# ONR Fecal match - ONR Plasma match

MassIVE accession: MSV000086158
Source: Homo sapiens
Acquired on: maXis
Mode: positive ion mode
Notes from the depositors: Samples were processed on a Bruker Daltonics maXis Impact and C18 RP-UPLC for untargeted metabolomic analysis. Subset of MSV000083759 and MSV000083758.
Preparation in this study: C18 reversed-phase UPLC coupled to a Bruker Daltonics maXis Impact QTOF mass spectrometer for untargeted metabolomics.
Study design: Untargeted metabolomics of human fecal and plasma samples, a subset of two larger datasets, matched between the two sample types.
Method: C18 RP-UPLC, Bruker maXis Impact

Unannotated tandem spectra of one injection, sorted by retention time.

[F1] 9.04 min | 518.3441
97.104[3]
109.102[2]
133.086[3]
137.094[2]
167.107[2]
209.077[9]
299.063[2]
313.270[4]
321.238[2]
375.252[2]
503.332[2]
515.389[22]
516.335[3]
516.385[8]
518.343[100]

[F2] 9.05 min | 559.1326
95.085[5]
109.100[3]
124.087[3]
147.119[3]
149.096[3]
161.103[3]
163.114[4]
167.108[4]
177.094[3]
207.100[3]
209.119[3]
225.070[3]
233.117[6]
235.133[3]
245.140[5]
261.146[13]
301.169[7]
313.277[16]
314.276[3]
321.239[4]
347.258[6]
356.072[5]
357.072[6]
361.232[3]
411.361[10]
539.389[3]
556.339[3]
556.381[6]
557.383[18]
559.132[100]

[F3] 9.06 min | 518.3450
89.058[3]
176.152[2]
209.078[18]
211.095[5]
227.129[3]
240.102[3]
245.134[4]
267.120[4]
299.061[4]
313.272[13]
371.250[3]
405.269[4]
421.258[3]
475.345[3]
515.381[19]
516.362[12]
516.404[6]
518.344[100]

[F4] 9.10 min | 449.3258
105.071[5]
123.042[6]
161.133[6]
175.115[5]
187.145[5]
189.165[7]
193.081[5]
321.242[8]
447.260[6]
447.314[10]
449.324[100]

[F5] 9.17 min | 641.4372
111.080[2]
123.043[2]
140.069[5]
175.133[2]
183.095[2]
189.113[2]
197.077[2]
211.095[2]
227.128[2]
239.139[2]
283.260[5]
284.268[5]
311.296[8]
319.219[2]
345.207[3]
397.221[2]
415.243[2]
455.346[2]
495.346[2]
523.361[3]
524.362[3]
527.340[3]
529.361[2]
545.348[9]
546.351[3]
627.422[2]
638.443[11]
638.605[3]
639.429[10]
639.618[3]
641.436[100]

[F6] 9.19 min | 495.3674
95.087[6]
107.085[5]
123.041[5]
141.091[4]
147.083[4]
149.094[4]
151.075[4]
165.126[4]
177.093[4]
183.096[4]
197.079[3]
223.095[3]
313.276[7]
381.294[7]
455.296[4]
492.333[3]
493.349[29]
495.365[100]

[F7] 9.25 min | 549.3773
109.064[2]
181.122[1]
209.080[2]
211.096[5]
214.118[1]
249.151[3]
298.347[6]
339.296[1]
433.304[1]
449.255[2]
546.388[3]
547.362[32]
549.376[100]

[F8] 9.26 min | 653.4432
95.088[4]
109.102[3]
167.070[3]
209.077[3]
211.095[14]
227.134[3]
341.158[3]
381.347[4]
384.213[3]
393.225[3]
451.373[3]
453.295[3]
463.305[5]
465.331[9]
507.297[3]
635.661[5]
650.432[17]
651.420[32]
653.439[100]

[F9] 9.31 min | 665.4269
95.085[3]
107.085[2]
135.118[2]
153.096[3]
195.100[2]
197.081[3]
209.075[3]
211.095[6]
213.109[3]
227.128[3]
237.111[3]
283.260[2]
311.294[15]
312.295[3]
313.298[3]
347.223[2]
409.183[10]
477.314[5]
491.330[4]
503.331[2]
505.353[8]
506.363[2]
524.504[8]
525.505[5]
547.362[2]
645.444[3]
647.449[2]
661.463[2]
662.472[14]
662.575[2]
663.448[29]
665.427[100]

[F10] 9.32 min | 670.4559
90.977[2]
97.065[2]
107.085[2]
109.101[3]
123.081[2]
125.095[2]
133.103[2]
138.137[2]
191.106[2]
227.129[4]
229.120[2]
237.116[2]
239.092[2]
239.124[2]
251.143[2]
283.268[3]
311.296[4]
312.301[4]
313.280[2]
368.169[2]
373.197[2]
399.207[2]
401.223[3]
471.353[2]
481.348[3]
493.337[2]
513.372[2]
531.326[2]
605.428[2]
653.449[2]
667.457[11]
667.649[3]
668.393[2]
668.440[6]
668.753[2]
670.458[100]

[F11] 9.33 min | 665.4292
99.083[3]
125.061[3]
138.908[3]
157.101[3]
166.100[2]
181.087[3]
209.076[4]
211.100[5]
227.128[4]
247.175[3]
309.283[3]
311.296[18]
312.295[4]
397.191[3]
409.185[9]
410.182[3]
477.317[6]
491.334[5]
505.351[7]
521.344[3]
524.504[10]
525.518[5]
662.384[3]
662.461[18]
663.450[31]
665.427[100]

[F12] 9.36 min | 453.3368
95.086[10]
184.888[6]
209.080[5]
239.181[5]
437.347[5]
450.331[8]
451.198[6]
451.337[12]
453.335[100]

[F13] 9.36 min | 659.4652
85.065[10]
117.090[38]
175.134[18]
209.079[11]
227.129[28]
233.177[16]
245.136[10]
255.160[10]
275.173[10]
305.164[12]
308.293[9]
313.199[13]
313.271[16]
315.157[9]
317.183[11]
333.166[19]
347.222[12]
386.221[10]
387.203[14]
387.251[10]
389.250[23]
403.232[10]
415.235[9]
447.295[18]
469.355[11]
487.302[9]
499.393[10]
505.338[21]
541.393[9]
547.363[12]
563.370[13]
621.418[12]
656.453[20]
657.436[100]

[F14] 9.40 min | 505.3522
104.993[2]
147.043[2]
502.352[2]
503.288[2]
503.335[7]
505.352[100]

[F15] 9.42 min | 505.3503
121.101[1]
137.098[1]
177.054[1]
207.098[1]
249.111[2]
251.132[1]
463.315[1]
503.340[5]
503.408[2]
505.352[100]

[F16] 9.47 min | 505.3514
123.118[1]
153.053[1]
159.078[1]
249.112[2]
251.125[1]
313.275[1]
387.250[2]
461.338[1]
503.323[3]
503.373[3]
505.352[100]

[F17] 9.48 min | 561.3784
121.101[2]
133.106[3]
233.080[2]
233.114[8]
249.111[25]
250.113[2]
263.164[10]
277.145[3]
281.299[4]
282.282[35]
299.307[5]
305.138[7]
309.168[2]
309.327[3]
310.312[30]
311.312[2]
319.226[5]
327.339[5]
349.241[2]
349.273[4]
387.243[4]
501.402[2]
505.353[4]
558.391[2]
559.133[3]
559.316[3]
559.398[17]
559.518[4]
561.377[100]

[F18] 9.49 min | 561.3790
125.098[2]
145.100[1]
177.049[1]
207.142[1]
233.115[4]
235.131[2]
249.110[13]
249.155[1]
250.110[2]
261.144[1]
263.163[6]
264.167[1]
267.270[2]
277.145[1]
281.296[3]
282.281[14]
283.277[2]
299.307[2]
305.138[5]
309.326[3]
310.312[21]
311.311[3]
319.225[2]
327.341[4]
349.272[3]
350.275[2]
387.257[4]
445.286[1]
503.332[2]
505.350[2]
558.394[2]
559.397[16]
559.521[2]
561.376[100]

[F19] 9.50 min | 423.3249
90.979[3]
109.100[3]
146.982[3]
149.135[4]
177.084[3]
177.167[3]
321.147[3]
359.249[4]
421.237[6]
423.325[100]

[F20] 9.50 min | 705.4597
123.040[4]
171.104[3]
184.071[6]
211.093[5]
235.094[3]
263.128[3]
306.277[3]
308.297[8]
349.194[3]
387.246[4]
423.203[4]
429.218[3]
505.349[4]
514.501[3]
517.353[11]
518.358[3]
534.528[5]
537.376[5]
562.389[3]
635.417[3]
673.436[3]
702.493[12]
703.479[35]
703.593[3]
705.456[100]

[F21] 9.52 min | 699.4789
95.087[1]
97.099[2]
123.116[1]
191.104[1]
209.078[1]
217.105[1]
239.093[1]
282.280[1]
293.306[1]
310.311[1]
311.310[2]
317.178[1]
328.322[1]
339.270[1]
341.148[1]
387.252[2]
401.232[8]
402.233[3]
415.215[1]
427.362[1]
495.372[1]
507.363[1]
664.433[2]
678.675[2]
696.417[1]
696.491[3]
697.379[3]
697.467[7]
699.476[100]

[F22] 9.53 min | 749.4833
123.042[3]
155.110[2]
179.071[2]
184.074[2]
195.002[3]
203.147[2]
227.128[4]
233.075[2]
237.109[4]
249.112[2]
255.121[3]
267.119[7]
387.248[8]
466.300[4]
493.238[7]
505.354[5]
559.412[2]
561.382[9]
562.383[3]
574.550[4]
575.548[2]
694.586[3]
713.432[2]
715.437[7]
746.472[10]
746.608[2]
746.976[8]
747.494[24]
749.482[100]

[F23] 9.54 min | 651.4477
125.097[4]
139.075[3]
153.092[4]
169.086[3]
184.889[4]
189.113[3]
197.080[4]
211.094[8]
213.118[3]
223.130[3]
249.107[3]
251.161[4]
267.122[3]
295.154[3]
307.155[3]
307.198[3]
313.273[4]
319.183[3]
337.168[3]
371.251[3]
383.234[3]
387.247[5]
395.206[11]
421.259[3]
455.378[3]
463.338[9]
465.334[3]
477.357[4]
505.354[5]
519.311[3]
533.382[4]
634.639[6]
648.455[15]
648.947[3]
649.437[62]
651.447[100]

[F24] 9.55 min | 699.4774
111.079[1]
155.109[1]
175.111[1]
209.082[1]
213.127[1]
251.090[1]
367.215[1]
387.248[1]
399.219[1]
400.222[1]
401.233[6]
402.238[2]
423.191[1]
441.180[1]
447.295[1]
501.266[1]
678.684[2]
679.680[1]
680.598[1]
695.473[1]
696.470[7]
696.682[1]
697.463[7]
699.477[100]

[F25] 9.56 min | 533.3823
105.069[3]
109.063[2]
123.041[5]
133.103[3]
149.135[3]
195.101[2]
209.078[2]
209.117[3]
221.118[3]
233.114[3]
249.107[3]
277.142[4]
282.281[3]
349.270[3]
391.248[4]
394.309[2]
473.361[3]
530.339[3]
531.276[3]
531.368[65]
533.381[100]

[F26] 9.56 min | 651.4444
97.100[6]
123.039[5]
123.080[4]
125.095[6]
152.152[3]
153.092[4]
171.102[9]
189.111[6]
211.093[7]
227.130[7]
278.179[4]
284.293[4]
295.151[4]
297.282[4]
337.161[9]
339.185[5]
350.169[4]
355.260[4]
361.199[4]
363.223[4]
369.183[3]
391.280[4]
393.185[4]
397.221[6]
398.226[5]
463.355[4]
477.346[7]
493.346[6]
634.655[9]
635.668[3]
648.453[18]
649.322[5]
649.371[6]
649.437[100]

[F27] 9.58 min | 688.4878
115.075[13]
117.090[12]
125.096[11]
157.102[8]
171.100[14]
209.078[22]
211.096[35]
217.123[7]
227.129[48]
313.197[10]
321.242[7]
333.164[11]
369.205[7]
389.250[29]
397.242[8]
415.239[10]
433.233[10]
435.194[10]
435.233[9]
437.214[63]
445.282[9]
447.295[26]
483.366[28]
484.376[7]
503.341[18]
505.348[100]
506.347[12]
507.368[8]
551.396[8]
563.380[22]
621.426[8]
622.429[7]
685.453[44]
686.479[25]
686.954[7]
688.478[23]

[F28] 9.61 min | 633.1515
151.075[1]
167.054[1]
197.079[2]
223.068[3]
225.052[1]
227.042[1]
239.129[1]
263.124[1]
281.053[1]
283.047[1]
299.070[2]
301.062[1]
305.173[1]
311.148[1]
317.173[1]
341.022[1]
345.206[1]
349.163[1]
355.069[1]
356.068[2]
357.071[2]
358.068[2]
361.032[1]
371.106[1]
377.192[1]
477.377[1]
573.376[1]
629.452[2]
629.623[2]
630.406[2]
630.463[2]
630.589[1]
631.366[1]
631.442[9]
631.613[1]
633.152[100]

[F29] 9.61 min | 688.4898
99.083[23]
117.091[27]
123.042[32]
125.096[27]
171.103[28]
173.082[18]
179.107[27]
189.112[24]
195.001[23]
209.078[22]
211.094[70]
227.128[46]
233.081[24]
237.075[17]
249.111[22]
255.165[18]
331.209[26]
335.184[20]
371.240[23]
387.236[22]
389.247[37]
397.222[20]
415.231[17]
437.217[75]
447.296[32]
449.323[51]
483.380[27]
505.349[100]
551.389[25]
573.369[34]
574.381[19]
633.151[39]
685.439[94]
686.432[47]
686.474[53]
688.483[67]

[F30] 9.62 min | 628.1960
73.048[9]
91.056[7]
181.082[9]
195.105[8]
223.064[36]
224.068[14]
225.044[19]
267.003[11]
281.053[16]
285.011[20]
286.010[9]
297.083[11]
299.061[43]
300.063[15]
308.296[7]
313.274[7]
317.174[16]
321.324[7]
329.216[7]
330.213[8]
331.185[7]
341.022[11]
342.018[7]
355.070[100]
356.073[31]
357.063[23]
359.031[12]
371.103[15]
431.098[8]
573.369[7]
598.401[7]
625.040[15]
625.327[7]
625.425[14]
626.429[16]
626.598[15]

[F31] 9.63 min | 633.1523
137.058[2]
191.105[2]
195.099[2]
209.079[3]
209.122[2]
223.065[4]
224.066[2]
225.062[3]
285.014[3]
286.008[3]
301.061[2]
305.174[4]
317.173[2]
321.200[2]
333.171[2]
333.206[2]
355.069[4]
356.065[2]
357.071[6]
360.026[2]
377.231[2]
419.241[2]
432.088[2]
449.328[2]
477.369[2]
489.356[2]
507.359[2]
573.381[8]
574.378[4]
615.448[3]
629.432[4]
629.621[9]
630.437[5]
630.619[4]
631.421[21]
633.151[100]

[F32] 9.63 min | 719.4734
109.101[2]
123.043[3]
123.084[2]
171.105[2]
184.074[6]
195.001[3]
201.166[2]
211.095[8]
227.130[6]
267.123[3]
307.085[2]
421.255[2]
437.215[4]
449.324[3]
509.388[4]
510.386[2]
531.366[10]
532.372[4]
533.375[2]
546.527[13]
547.529[5]
548.547[6]
551.390[12]
552.388[5]
600.436[2]
716.500[8]
717.458[20]
717.494[25]
717.664[2]
719.475[100]

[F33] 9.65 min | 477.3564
123.116[2]
137.058[3]
219.102[2]
244.846[2]
413.347[2]
419.320[2]
475.337[11]
475.412[3]
477.357[100]

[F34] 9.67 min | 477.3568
123.041[3]
181.085[3]
184.884[4]
219.097[3]
475.338[15]
475.386[4]
475.416[4]
477.355[100]

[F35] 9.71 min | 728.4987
99.082[1]
123.039[2]
137.060[2]
184.074[10]
227.130[3]
401.203[1]
401.234[3]
419.217[2]
430.266[2]
431.284[2]
560.543[5]
561.543[1]
724.968[3]
725.485[5]
725.832[3]
725.980[2]
726.154[3]
726.405[1]
726.462[3]
726.499[5]
728.497[100]

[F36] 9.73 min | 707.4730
95.086[4]
175.133[4]
184.073[8]
209.078[3]
211.098[5]
227.129[4]
233.177[6]
308.296[14]
309.301[5]
313.273[9]
451.231[8]
505.351[6]
519.365[6]
534.533[6]
536.554[4]
689.476[3]
704.462[8]
705.487[34]
707.472[100]

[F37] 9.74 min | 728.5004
133.098[1]
135.079[1]
175.141[1]
184.077[6]
195.006[2]
227.133[1]
319.225[1]
401.239[1]
407.238[1]
419.223[2]
447.287[1]
489.354[1]
505.340[1]
560.537[2]
561.541[1]
587.556[1]
639.455[1]
685.442[2]
724.966[1]
725.501[3]
725.661[1]
725.828[2]
726.184[1]
726.495[3]
726.790[1]
728.498[100]

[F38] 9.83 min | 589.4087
82.945[3]
123.044[2]
184.888[3]
233.118[4]
263.162[4]
307.159[3]
310.316[2]
331.149[3]
333.166[26]
334.170[5]
335.188[2]
558.023[4]
559.012[2]
586.401[3]
587.427[11]
587.549[85]
589.410[100]

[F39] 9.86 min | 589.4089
153.093[2]
184.891[2]
195.100[2]
196.132[2]
261.149[2]
263.162[2]
291.161[2]
331.148[4]
333.169[14]
334.172[2]
558.014[3]
586.051[2]
586.457[2]
587.397[13]
587.552[51]
589.410[100]

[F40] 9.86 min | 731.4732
123.048[4]
184.073[43]
195.004[4]
209.082[3]
237.109[6]
249.109[9]
251.088[3]
284.824[3]
335.242[3]
383.168[3]
401.228[4]
475.244[3]
477.236[3]
505.348[6]
543.374[6]
560.541[7]
561.546[5]
565.409[7]
727.489[5]
727.994[27]
728.500[100]
728.741[3]
729.001[73]
729.502[45]
729.590[5]
731.473[70]
